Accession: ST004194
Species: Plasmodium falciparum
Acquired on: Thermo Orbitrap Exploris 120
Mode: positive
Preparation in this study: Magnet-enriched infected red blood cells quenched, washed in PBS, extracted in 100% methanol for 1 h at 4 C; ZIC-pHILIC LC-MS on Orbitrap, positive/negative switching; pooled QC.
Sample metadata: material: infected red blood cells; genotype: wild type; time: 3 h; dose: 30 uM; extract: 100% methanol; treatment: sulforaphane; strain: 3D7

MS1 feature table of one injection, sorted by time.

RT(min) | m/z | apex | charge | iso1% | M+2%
17.72 | 104.071 | 1.4e6 | - | - | -
17.72 | 340.249 | 1.3e6 | 1 | 21 | -
17.72 | 415.246 | 3.8e5 | - | - | -
17.72 | 295.190 | 3.3e5 | - | - | -
17.72 | 348.217 | 3.3e5 | - | - | -
17.72 | 139.050 | 2.6e5 | - | - | -
17.72 | 183.065 | 2.3e5 | - | - | -
17.75 | 223.096 | 1.1e6 | - | - | -
17.75 | 244.191 | 8.0e5 | - | - | -
17.75 | 382.780 | 2.9e5 | - | - | -
17.77 | 412.797 | 6.2e5 | - | - | -
17.79 | 324.217 | 1.6e6 | - | - | -
17.79 | 310.201 | 5.5e5 | - | - | -
17.79 | 199.169 | 3.7e5 | - | - | -
17.79 | 86.060 | 3.5e5 | - | - | -
17.80 | 327.008 | 2.0e6 | - | - | -
17.80 | 149.023 | 1.4e6 | - | - | -
17.80 | 222.149 | 1.4e6 | - | - | -
17.80 | 243.207 | 1.1e6 | - | - | -
17.80 | 323.269 | 1.0e6 | - | - | -
17.80 | 177.055 | 7.6e5 | - | - | -
17.80 | 542.395 | 7.4e5 | - | - | -
17.80 | 194.154 | 6.4e5 | - | - | -
17.80 | 413.790 | 5.3e5 | - | - | -
17.80 | 388.212 | 5.2e5 | - | - | -
17.80 | 300.265 | 4.9e5 | - | - | -
17.80 | 275.175 | 4.7e5 | - | - | -
17.80 | 374.063 | 4.4e5 | - | - | -
17.80 | 220.133 | 4.3e5 | - | - | -
17.80 | 163.075 | 4.0e5 | - | - | -
17.80 | 372.066 | 3.8e5 | - | - | -
17.80 | 304.248 | 3.8e5 | - | - | -
17.80 | 205.086 | 3.8e5 | - | - | -
17.80 | 340.240 | 3.7e5 | - | - | -
17.80 | 308.091 | 3.6e5 | - | - | -
17.80 | 255.232 | 3.1e5 | - | - | -
17.80 | 227.189 | 2.9e5 | - | - | -
17.80 | 269.211 | 2.9e5 | - | - | -
17.82 | 613.417 | 2.2e6 | - | - | -
17.82 | 329.005 | 1.8e6 | - | - | -
17.82 | 616.177 | 1.7e6 | 1 | 36 | -
17.82 | 192.138 | 1.7e6 | - | - | -
17.82 | 400.244 | 1.5e6 | - | - | -
17.82 | 428.276 | 1.5e6 | 1 | 16 | -
17.82 | 228.150 | 9.7e5 | - | - | -
17.82 | 230.248 | 9.5e5 | - | - | -
17.82 | 228.196 | 8.9e5 | - | - | -
17.82 | 290.186 | 8.7e5 | - | - | -
17.82 | 238.180 | 8.0e5 | - | - | -
17.82 | 197.129 | 7.9e5 | - | - | -
17.82 | 253.191 | 7.4e5 | - | - | -
17.82 | 216.232 | 6.9e5 | - | - | -
17.82 | 234.185 | 6.9e5 | - | - | -
17.82 | 100.112 | 6.8e5 | - | - | -
17.82 | 411.322 | 6.4e5 | - | - | -
17.82 | 254.175 | 6.3e5 | - | - | -
17.82 | 343.154 | 5.9e5 | - | - | -
17.82 | 223.180 | 5.3e5 | - | - | -
17.82 | 193.134 | 5.1e5 | - | - | -
17.82 | 224.164 | 5.0e5 | - | - | -
17.82 | 158.154 | 4.9e5 | - | - | -
17.82 | 216.196 | 4.7e5 | - | - | -
17.82 | 295.238 | 4.5e5 | - | - | -
17.82 | 298.249 | 4.3e5 | - | - | -
17.82 | 276.728 | 4.2e5 | - | - | -
17.82 | 236.164 | 4.1e5 | - | - | -
17.82 | 270.243 | 4.1e5 | - | - | -
17.82 | 291.243 | 3.9e5 | - | - | -
17.82 | 340.774 | 3.7e5 | - | - | -
17.82 | 247.227 | 3.5e5 | - | - | -
17.82 | 214.180 | 3.4e5 | - | - | -
17.82 | 350.268 | 3.4e5 | - | - | -
17.82 | 173.165 | 3.3e5 | - | - | -
17.82 | 166.086 | 3.3e5 | - | - | -
17.82 | 293.222 | 3.3e5 | - | - | -
17.82 | 198.185 | 3.3e5 | - | - | -
17.82 | 350.327 | 3.0e5 | - | - | -
17.82 | 257.150 | 2.6e5 | - | - | -
17.82 | 209.154 | 2.6e5 | - | - | -
17.82 | 316.285 | 2.5e5 | - | - | -
17.82 | 231.170 | 2.4e5 | - | - | -
17.83 | 383.218 | 1.6e6 | - | - | -
17.83 | 280.264 | 8.2e5 | - | - | -
17.83 | 331.002 | 6.3e5 | - | - | -
17.83 | 235.180 | 6.2e5 | - | - | -
17.83 | 273.237 | 5.3e5 | - | - | -
17.83 | 340.747 | 5.0e5 | - | - | -
17.83 | 296.258 | 4.3e5 | - | - | -
17.83 | 288.253 | 4.1e5 | - | - | -
17.83 | 360.181 | 3.9e5 | - | - | -
17.83 | 353.207 | 3.9e5 | - | - | -
17.83 | 244.227 | 3.0e5 | - | - | -
17.83 | 274.180 | 3.0e5 | - | - | -
17.83 | 111.055 | 2.8e5 | - | - | -
17.83 | 299.221 | 2.8e5 | - | - | -
17.83 | 538.385 | 2.4e5 | - | - | -
17.85 | 254.248 | 4.1e5 | - | - | -
17.85 | 298.274 | 4.0e5 | - | - | -
17.86 | 614.421 | 8.7e5 | - | - | -
17.86 | 272.258 | 6.3e5 | - | - | -
17.86 | 145.097 | 5.9e5 | - | - | -
17.86 | 340.277 | 4.6e5 | - | - | -
17.86 | 537.167 | 3.8e5 | - | - | -
17.86 | 438.369 | 3.7e5 | - | - | -
17.88 | 343.296 | 2.3e6 | 1 | 27 | -
17.88 | 208.170 | 1.2e6 | - | - | -
17.88 | 292.191 | 7.0e5 | - | - | -
17.88 | 678.516 | 6.1e5 | - | - | -
17.88 | 403.233 | 5.6e5 | - | - | -
17.88 | 454.364 | 5.0e5 | - | - | -
17.88 | 342.077 | 4.8e5 | - | - | -
17.89 | 238.144 | 6.3e5 | - | - | -
17.89 | 627.699 | 4.4e5 | - | - | -
17.89 | 195.123 | 4.2e5 | - | - | -
17.89 | 227.200 | 4.0e5 | - | - | -
17.89 | 812.544 | 3.7e5 | - | - | -
17.89 | 399.251 | 3.7e5 | - | - | -
17.89 | 297.160 | 3.6e5 | - | - | -
17.89 | 711.556 | 3.2e5 | - | - | -
17.91 | 227.183 | 1.9e6 | - | - | -
17.91 | 227.165 | 8.7e5 | - | - | -
17.91 | 882.608 | 8.2e5 | - | - | -
17.91 | 286.310 | 8.2e5 | - | - | -
17.91 | 291.253 | 5.9e5 | - | - | -
17.91 | 247.180 | 4.9e5 | - | - | -
17.91 | 303.207 | 4.6e5 | - | - | -
17.91 | 172.133 | 4.2e5 | - | - | -
17.91 | 703.575 | 4.0e5 | - | - | -
17.91 | 343.308 | 3.5e5 | - | - | -
17.91 | 316.260 | 3.0e5 | - | - | -
17.92 | 227.168 | 1.7e6 | - | - | -
17.92 | 396.332 | 1.2e6 | - | - | -
17.92 | 308.280 | 9.9e5 | - | - | -
17.92 | 114.091 | 8.4e5 | - | - | -
17.92 | 475.873 | 7.0e5 | - | - | -
17.92 | 658.617 | 6.9e5 | - | - | -
17.92 | 285.254 | 5.6e5 | - | - | -
17.92 | 83.060 | 4.8e5 | - | - | -
17.92 | 100.076 | 4.6e5 | - | - | -
17.92 | 313.176 | 4.2e5 | - | - | -
17.92 | 391.296 | 4.2e5 | - | - | -
17.92 | 113.071 | 4.1e5 | - | - | -
17.92 | 250.180 | 4.1e5 | - | - | -
17.92 | 145.133 | 3.9e5 | - | - | -
17.92 | 294.206 | 3.9e5 | - | - | -
17.92 | 843.348 | 3.8e5 | - | - | -
17.92 | 113.337 | 3.6e5 | - | - | -
17.92 | 351.251 | 3.5e5 | - | - | -
17.92 | 160.133 | 3.3e5 | - | - | -
17.94 | 454.367 | 9.7e5 | - | - | -
17.94 | 187.144 | 4.6e5 | - | - | -
17.94 | 186.149 | 2.8e5 | - | - | -
17.95 | 620.483 | 7.3e5 | - | - | -
17.95 | 229.191 | 7.0e5 | - | - | -
17.95 | 623.296 | 5.9e5 | - | - | -
17.95 | 632.491 | 5.9e5 | - | - | -
17.95 | 230.175 | 5.5e5 | - | - | -
17.95 | 132.102 | 5.0e5 | - | - | -
17.95 | 336.311 | 3.5e5 | - | - | -
17.97 | 612.183 | 7.7e5 | - | - | -
17.97 | 735.574 | 5.8e5 | - | - | -
17.97 | 371.327 | 4.8e5 | - | - | -
17.97 | 435.325 | 4.6e5 | - | - | -
17.97 | 695.548 | 2.8e5 | - | - | -
17.98 | 229.182 | 1.8e6 | - | - | -
17.98 | 248.164 | 1.3e6 | - | - | -
17.98 | 187.126 | 7.8e5 | - | - | -
17.98 | 628.125 | 7.1e5 | - | - | -
17.98 | 680.466 | 6.7e5 | - | - | -
17.98 | 620.577 | 6.5e5 | - | - | -
17.98 | 663.220 | 5.9e5 | - | - | -
17.98 | 627.899 | 5.6e5 | - | - | -
17.98 | 649.811 | 5.1e5 | - | - | -
17.98 | 113.336 | 5.0e5 | - | - | -
17.98 | 476.374 | 4.4e5 | - | - | -
17.98 | 538.163 | 3.7e5 | - | - | -
17.98 | 331.254 | 3.1e5 | - | - | -
17.98 | 77.944 | 2.7e5 | - | - | -
18.00 | 619.479 | 1.6e6 | - | - | -
18.00 | 440.358 | 7.9e5 | - | - | -
18.00 | 616.208 | 6.8e5 | - | - | -
18.00 | 759.574 | 4.5e5 | - | - | -
18.00 | 685.768 | 3.1e5 | - | - | -
18.01 | 352.306 | 1.3e6 | - | - | -
18.01 | 227.169 | 1.2e6 | - | - | -
18.01 | 684.730 | 6.4e5 | - | - | -
18.01 | 335.279 | 6.0e5 | - | - | -
18.01 | 113.107 | 5.5e5 | - | - | -
18.01 | 239.149 | 5.0e5 | - | - | -
18.01 | 169.879 | 3.8e5 | - | - | -
18.03 | 227.168 | 1.6e6 | - | - | -
18.03 | 446.323 | 1.5e6 | 1 | 31 | -
18.03 | 679.561 | 1.5e6 | - | - | -
18.03 | 632.201 | 1.3e6 | - | - | -
18.03 | 340.246 | 1.2e6 | - | - | -
18.03 | 453.296 | 1.0e6 | - | - | -
18.03 | 645.408 | 9.3e5 | - | - | -
18.03 | 348.257 | 8.9e5 | - | - | -
18.03 | 198.149 | 8.7e5 | - | - | -
18.03 | 227.186 | 7.6e5 | - | - | -
18.03 | 365.207 | 7.1e5 | - | - | -
18.03 | 778.933 | 6.4e5 | - | - | -
18.03 | 702.745 | 4.8e5 | - | - | -
18.03 | 676.227 | 4.2e5 | - | - | -
18.03 | 340.236 | 2.7e5 | - | - | -
18.04 | 462.851 | 2.0e6 | - | - | -
18.04 | 663.020 | 1.6e6 | - | - | -
18.04 | 228.173 | 1.6e6 | - | - | -
18.04 | 654.315 | 1.0e6 | - | - | -
18.04 | 676.428 | 8.6e5 | - | - | -
18.04 | 624.214 | 7.0e5 | - | - | -
18.06 | 454.367 | 1.9e6 | - | - | -
18.06 | 671.825 | 1.8e6 | 2 | 49 | -
18.06 | 636.501 | 1.4e6 | - | - | -
18.06 | 697.522 | 1.4e6 | - | - | -
18.06 | 423.183 | 1.4e6 | - | - | -
18.06 | 689.435 | 7.9e5 | - | - | -
18.06 | 695.507 | 7.1e5 | - | - | -
18.06 | 679.593 | 5.5e5 | - | - | -
18.06 | 470.342 | 5.4e5 | - | - | -
18.06 | 705.222 | 5.0e5 | - | - | -
18.06 | 210.185 | 4.9e5 | - | - | -
18.06 | 661.417 | 4.5e5 | - | - | -
18.06 | 384.221 | 3.7e5 | - | - | -
18.06 | 80.508 | 3.2e5 | - | - | -
18.07 | 636.402 | 2.1e6 | - | - | -
18.07 | 484.386 | 2.1e6 | 1 | 33 | -
18.07 | 656.415 | 1.8e6 | - | - | -
18.07 | 441.344 | 1.2e6 | - | - | -
18.07 | 698.240 | 8.4e5 | - | - | -
18.07 | 645.508 | 8.1e5 | - | - | -
18.07 | 500.409 | 5.9e5 | - | - | -
18.07 | 693.636 | 5.2e5 | - | - | -
18.07 | 169.879 | 4.6e5 | - | - | -
18.07 | 632.068 | 4.4e5 | - | - | -
18.07 | 609.987 | 4.2e5 | - | - | -
18.09 | 75.501 | 1.3e6 | - | - | -
18.09 | 671.524 | 1.1e6 | 2 | 50 | -
18.09 | 656.080 | 7.9e5 | - | - | -
18.09 | 707.046 | 7.9e5 | - | - | -
18.09 | 711.558 | 6.8e5 | - | - | -
18.09 | 473.380 | 6.1e5 | - | - | -
18.09 | 632.489 | 5.7e5 | - | - | -
18.09 | 656.505 | 5.6e5 | - | - | -
18.09 | 684.830 | 5.5e5 | - | - | -
18.09 | 453.488 | 5.1e5 | - | - | -
18.09 | 383.797 | 5.0e5 | - | - | -
18.09 | 528.410 | 3.8e5 | - | - | -
18.09 | 225.196 | 3.3e5 | - | - | -
18.09 | 351.251 | 2.9e5 | - | - | -
18.10 | 680.476 | 1.9e6 | - | - | -
18.10 | 469.339 | 1.4e6 | - | - | -
18.10 | 700.329 | 1.3e6 | - | - | -
18.10 | 371.265 | 1.2e6 | - | - | -
18.10 | 652.412 | 1.1e6 | - | - | -
18.10 | 566.428 | 9.9e5 | 2 | 104 | -
18.10 | 680.650 | 9.7e5 | - | - | -
18.10 | 229.179 | 8.9e5 | - | - | -
18.10 | 679.430 | 8.8e5 | - | - | -
18.10 | 627.798 | 8.7e5 | 2 | 61 | -
18.10 | 882.607 | 4.9e5 | - | - | -
18.10 | 451.328 | 4.5e5 | - | - | -
18.10 | 543.432 | 4.4e5 | - | - | -
18.12 | 628.437 | 2.0e6 | - | - | -
18.12 | 453.382 | 1.9e6 | - | - | -
18.12 | 453.301 | 1.7e6 | - | - | -
18.12 | 649.710 | 1.7e6 | - | - | -
18.12 | 654.114 | 1.2e6 | - | - | -
18.12 | 640.806 | 9.7e5 | - | - | -
18.12 | 632.101 | 8.4e5 | - | - | -
18.12 | 658.315 | 8.4e5 | - | - | -
18.12 | 664.329 | 8.2e5 | - | - | -
18.12 | 715.005 | 7.7e5 | - | - | -
18.12 | 651.302 | 7.3e5 | - | - | -
18.12 | 113.337 | 6.9e5 | - | - | -
18.12 | 624.236 | 6.5e5 | - | - | -
18.12 | 778.709 | 6.4e5 | - | - | -
18.12 | 774.042 | 4.8e5 | - | - | -
18.14 | 641.006 | 1.5e6 | - | - | -
18.14 | 654.215 | 1.4e6 | - | - | -
18.14 | 435.330 | 1.4e6 | - | - | -
18.14 | 652.231 | 1.4e6 | - | - | -
18.14 | 658.616 | 1.2e6 | - | - | -
18.14 | 644.316 | 1.1e6 | - | - | -
18.14 | 791.563 | 1.1e6 | - | - | -
18.14 | 768.815 | 1.0e6 | - | - | -
18.14 | 648.319 | 1.0e6 | - | - | -
18.14 | 597.433 | 8.7e5 | - | - | -
18.14 | 660.508 | 8.5e5 | - | - | -
18.14 | 292.227 | 6.2e5 | - | - | -
18.14 | 243.170 | 5.3e5 | - | - | -
18.14 | 137.346 | 5.1e5 | - | - | -
18.15 | 680.430 | 1.9e6 | - | - | -
18.15 | 649.511 | 1.4e6 | - | - | -
18.15 | 667.422 | 1.2e6 | - | - | -
18.15 | 675.870 | 9.2e5 | - | - | -
18.15 | 410.327 | 9.2e5 | - | - | -
18.15 | 249.206 | 9.1e5 | - | - | -
18.15 | 623.495 | 8.7e5 | - | - | -
18.15 | 685.766 | 8.0e5 | - | - | -
18.15 | 496.380 | 6.7e5 | - | - | -
18.15 | 668.514 | 6.4e5 | - | - | -
18.15 | 77.505 | 5.4e5 | - | - | -
18.15 | 386.265 | 5.1e5 | - | - | -
18.17 | 658.415 | 1.5e6 | - | - | -
18.17 | 640.905 | 1.5e6 | - | - | -
18.17 | 645.308 | 1.5e6 | - | - | -
18.17 | 77.394 | 1.4e6 | - | - | -
18.17 | 645.209 | 1.4e6 | - | - | -
18.17 | 662.918 | 1.2e6 | - | - | -
18.17 | 202.217 | 1.1e6 | - | - | -
18.17 | 654.415 | 1.0e6 | - | - | -
18.17 | 695.437 | 8.0e5 | - | - | -
18.17 | 685.543 | 7.8e5 | - | - | -
18.17 | 688.520 | 5.5e5 | - | - | -
18.17 | 645.710 | 4.4e5 | - | - | -
18.17 | 716.522 | 4.1e5 | - | - | -
18.18 | 680.629 | 2.4e6 | - | - | -
18.18 | 454.325 | 2.3e6 | - | - | -
18.18 | 209.165 | 2.2e6 | - | - | -
18.18 | 667.522 | 1.9e6 | - | - | -
18.18 | 790.560 | 1.7e6 | - | - | -
18.18 | 667.221 | 1.6e6 | - | - | -
18.18 | 632.401 | 1.4e6 | - | - | -
18.18 | 680.730 | 1.4e6 | - | - | -
18.18 | 649.910 | 1.4e6 | - | - | -
18.18 | 695.548 | 1.3e6 | - | - | -
18.18 | 671.624 | 1.3e6 | - | - | -
18.18 | 640.222 | 1.2e6 | - | - | -
18.18 | 652.503 | 1.1e6 | - | - | -
18.18 | 768.595 | 1.0e6 | 3 | 85 | -
18.18 | 542.428 | 9.4e5 | - | - | -
18.18 | 383.296 | 9.1e5 | - | - | -
18.18 | 619.094 | 8.4e5 | - | - | -
18.18 | 113.337 | 8.0e5 | - | - | -
18.18 | 700.553 | 7.9e5 | - | - | -
18.18 | 818.637 | 6.9e5 | - | - | -
18.18 | 675.924 | 5.5e5 | - | - | -
18.18 | 807.629 | 4.9e5 | - | - | -
18.18 | 272.197 | 4.4e5 | - | - | -
18.18 | 435.317 | 3.9e5 | - | - | -
18.20 | 658.515 | 2.2e6 | - | - | -
18.20 | 676.126 | 1.3e6 | - | - | -
18.20 | 671.724 | 1.1e6 | - | - | -
18.20 | 680.013 | 1.1e6 | - | - | -
18.20 | 648.410 | 1.0e6 | - | - | -
18.20 | 693.738 | 8.6e5 | - | - | -
18.20 | 663.318 | 7.9e5 | - | - | -
18.20 | 631.900 | 7.8e5 | - | - | -
18.20 | 169.879 | 5.6e5 | - | - | -
18.20 | 436.333 | 5.6e5 | - | - | -
18.20 | 741.433 | 3.2e5 | - | - | -
18.21 | 676.227 | 1.5e6 | - | - | -
18.21 | 719.542 | 1.3e6 | - | - | -
18.21 | 665.975 | 1.2e6 | - | - | -
18.21 | 675.761 | 1.1e6 | - | - | -
18.21 | 676.328 | 9.1e5 | - | - | -
18.21 | 650.012 | 8.4e5 | - | - | -
18.21 | 732.554 | 6.5e5 | - | - | -
18.21 | 699.548 | 5.5e5 | - | - | -
18.21 | 690.880 | 5.2e5 | - | - | -
18.23 | 654.014 | 2.2e6 | - | - | -
18.23 | 679.561 | 1.9e6 | - | - | -
18.23 | 453.286 | 1.3e6 | - | - | -
18.23 | 648.594 | 1.3e6 | - | - | -
18.23 | 636.603 | 1.2e6 | - | - | -
18.23 | 453.405 | 1.2e6 | - | - | -
18.23 | 667.322 | 1.2e6 | - | - | -
18.23 | 744.554 | 1.2e6 | - | - | -
18.23 | 660.417 | 1.1e6 | - | - | -
18.23 | 632.218 | 1.1e6 | - | - | -
18.23 | 218.154 | 1.0e6 | - | - | -
18.23 | 685.032 | 9.8e5 | - | - | -
18.23 | 685.655 | 8.2e5 | - | - | -
18.23 | 661.197 | 7.2e5 | - | - | -
18.23 | 695.326 | 7.0e5 | - | - | -
18.23 | 684.730 | 4.8e5 | - | - | -
18.23 | 690.769 | 4.7e5 | - | - | -
18.24 | 684.932 | 1.5e6 | - | - | -
18.24 | 454.848 | 9.6e5 | - | - | -
18.24 | 620.120 | 7.9e5 | - | - | -
18.24 | 653.914 | 7.9e5 | - | - | -
18.24 | 663.119 | 6.3e5 | - | - | -
18.24 | 759.141 | 4.7e5 | - | - | -
18.24 | 695.212 | 4.4e5 | - | - | -
18.26 | 717.467 | 9.2e5 | - | - | -
18.26 | 645.608 | 8.2e5 | - | - | -
18.26 | 491.299 | 6.1e5 | - | - | -
18.26 | 698.140 | 5.2e5 | - | - | -
18.26 | 498.341 | 4.9e5 | - | - | -
18.26 | 629.441 | 4.5e5 | - | - | -
18.27 | 689.334 | 6.9e5 | - | - | -
18.27 | 453.247 | 3.7e5 | - | - | -
18.27 | 213.178 | 3.2e5 | - | - | -
18.29 | 710.554 | 2.1e6 | - | - | -
18.29 | 906.683 | 1.4e6 | - | - | -
18.29 | 745.557 | 8.6e5 | - | - | -
18.29 | 663.220 | 6.7e5 | - | - | -
18.30 | 227.677 | 2.3e6 | - | - | -
18.30 | 340.246 | 7.3e5 | - | - | -
